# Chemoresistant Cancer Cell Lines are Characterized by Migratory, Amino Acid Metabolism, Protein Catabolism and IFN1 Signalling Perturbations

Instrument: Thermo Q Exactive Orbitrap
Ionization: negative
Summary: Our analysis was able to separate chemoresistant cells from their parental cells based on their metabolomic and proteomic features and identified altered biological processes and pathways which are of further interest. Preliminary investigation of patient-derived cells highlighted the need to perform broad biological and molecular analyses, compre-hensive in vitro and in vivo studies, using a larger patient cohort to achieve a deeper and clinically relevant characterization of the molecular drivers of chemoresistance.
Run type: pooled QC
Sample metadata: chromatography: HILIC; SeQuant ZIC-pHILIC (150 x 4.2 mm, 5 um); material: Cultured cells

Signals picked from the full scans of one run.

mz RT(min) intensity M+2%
205.867 12.17 4.0e5 -
313.733 12.17 4.0e5 -
513.328 12.19 3.5e6 -
229.791 12.19 4.8e5 -
585.203 12.20 1.7e6 -
293.770 12.20 5.1e5 -
589.199 12.26 8.4e5 -
205.852 12.26 4.1e5 -
105.019 12.28 1.4e6 -
587.201 12.29 1.8e6 -
400.129 12.32 1.2e6 -
399.665 12.34 1.0e6 -
490.596 12.34 4.4e5 -
307.867 12.35 4.9e5 -
170.996 12.37 5.3e5 -
193.980 12.37 4.3e5 -
238.030 12.39 4.1e5 -
302.885 12.40 1.2e6 -
215.949 12.40 7.0e5 -
304.883 12.40 5.5e5 -
311.850 12.40 5.4e5 -
407.657 12.40 4.3e5 -
211.954 12.42 3.2e6 80
120.070 12.42 9.7e5 -
154.048 12.42 6.6e5 -
391.817 12.42 4.4e5 -
260.012 12.43 5.4e5 -
193.988 12.43 4.1e5 -
318.724 12.45 9.8e5 -
300.887 12.45 9.5e5 -
224.801 12.45 4.6e5 -
216.830 12.46 3.4e6 -
179.056 12.46 1.5e6 -
305.763 12.46 7.6e5 -
476.625 12.48 6.2e5 -
325.984 12.48 4.0e5 -
470.632 12.54 4.6e5 -
198.865 12.55 5.1e5 -
176.071 12.55 4.8e5 -
228.931 12.55 4.8e5 -
